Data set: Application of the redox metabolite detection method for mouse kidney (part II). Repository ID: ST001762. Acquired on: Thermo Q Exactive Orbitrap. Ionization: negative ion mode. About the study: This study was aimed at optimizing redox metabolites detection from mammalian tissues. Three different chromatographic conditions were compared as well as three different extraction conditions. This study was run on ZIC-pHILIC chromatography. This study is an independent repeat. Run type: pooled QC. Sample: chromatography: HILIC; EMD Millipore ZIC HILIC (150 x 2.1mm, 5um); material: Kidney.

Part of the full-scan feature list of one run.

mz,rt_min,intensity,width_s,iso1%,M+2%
283.256,4.27,1.6e5,6,-,-
394.923,4.30,4.6e5,6,-,-
90.010,4.30,3.6e5,7,-,-
382.965,4.30,3.4e5,15,-,-
221.030,4.30,3.1e5,7,-,-
395.023,4.30,2.2e5,8,-,-
235.121,4.30,9.3e4,4,-,-
207.087,4.32,3.7e5,15,-,-
144.975,4.32,3.5e5,100,-,-
194.988,4.32,3.1e5,85,-,-
335.135,4.32,2.4e5,4,-,-
229.011,4.32,2.4e5,4,-,-
585.980,4.32,2.4e5,11,-,-
144.992,4.32,1.9e5,93,-,-
227.129,4.32,1.5e5,6,-,-
87.995,4.32,1.1e5,9,-,-
267.233,4.35,3.4e5,9,-,-
120.999,4.35,2.6e5,16,-,-
215.103,4.35,2.4e5,6,-,-
172.958,4.35,1.9e5,7,-,-
225.186,4.35,1.8e5,7,-,-
240.086,4.35,1.8e5,4,-,-
472.942,4.35,1.8e5,10,-,-
239.060,4.35,1.5e5,4,-,-
266.151,4.35,1.4e5,7,-,-
395.173,4.37,1.4e5,8,-,-
586.993,4.37,2.7e5,25,-,-
794.559,4.37,2.5e5,9,-,-
242.221,4.37,2.3e5,10,-,-
235.170,4.37,2.2e5,12,-,-
99.009,4.37,1.8e5,9,-,-
351.013,4.37,1.4e5,7,-,-
353.201,4.37,1.1e5,4,-,-
166.054,4.40,5.4e5,100,-,-
143.071,4.40,2.8e5,22,-,-
200.174,4.40,2.5e5,70,-,-
130.992,4.40,2.4e5,90,-,-
161.009,4.40,2.2e5,9,-,-
80.965,4.40,2.1e5,79,-,-
215.067,4.40,1.8e5,25,-,-
852.581,4.40,1.7e5,18,-,-
110.976,4.40,1.6e5,10,-,-
367.358,4.40,1.3e5,7,-,-
105.020,4.40,1.0e5,7,-,-
309.280,4.40,9.8e4,7,-,-
286.919,4.42,6.9e5,91,-,-
350.009,4.42,5.4e5,18,-,-
167.994,4.42,3.3e5,56,-,-
259.018,4.42,2.8e5,16,-,-
427.940,4.42,2.3e5,28,-,-
117.056,4.42,2.2e5,12,-,-
130.931,4.42,1.9e5,47,-,-
532.946,4.42,1.6e5,5,-,-
239.140,4.42,1.5e5,6,-,-
250.144,4.42,1.2e5,9,-,-
396.996,4.42,1.0e5,6,-,-
249.171,4.42,8.9e4,10,-,-
352.991,4.44,1.0e5,16,-,-
213.186,4.45,2.3e5,88,-,-
183.103,4.45,2.0e5,31,-,-
459.326,4.45,1.7e5,9,-,-
309.174,4.45,1.3e5,4,-,-
225.997,4.45,1.3e5,7,-,-
395.940,4.45,1.3e5,6,-,-
277.995,4.45,9.6e4,4,-,-
111.994,4.45,9.6e4,6,-,-
533.939,4.45,8.9e4,4,-,-
115.040,4.47,4.0e5,153,-,-
763.566,4.47,3.7e5,22,-,-
261.055,4.47,3.7e5,28,-,-
162.982,4.47,2.1e5,21,-,-
207.044,4.47,1.9e5,32,-,-
271.994,4.47,1.3e5,6,-,-
118.993,4.47,1.3e5,6,-,-
185.082,4.47,1.2e5,10,-,-
277.943,4.47,1.1e5,22,-,-
113.061,4.47,1.1e5,9,-,-
122.967,4.49,4.4e5,35,-,-
228.978,4.49,1.1e5,4,-,-
337.205,4.49,7.9e4,8,-,-
358.198,4.49,7.9e4,9,-,-
87.045,4.52,3.8e5,224,-,-
175.025,4.52,2.5e5,25,-,-
144.111,4.52,1.7e5,21,-,-
171.066,4.52,1.4e5,9,-,-
842.561,4.52,1.3e5,7,-,-
127.040,4.52,1.3e5,7,-,-
522.911,4.52,1.1e5,22,-,-
308.989,4.52,1.1e5,13,-,-
243.051,4.52,8.6e4,6,-,-
554.009,4.52,8.6e4,4,-,-
128.997,4.54,2.9e5,72,-,-
287.041,4.54,2.5e5,25,-,-
218.013,4.54,1.5e5,16,-,-
270.252,4.54,1.5e5,4,-,-
275.033,4.54,1.3e5,16,-,-
154.996,4.54,1.1e5,10,-,-
112.985,4.57,4.1e5,155,-,-
177.092,4.57,3.8e5,78,-,-
147.066,4.57,3.5e5,20,-,-
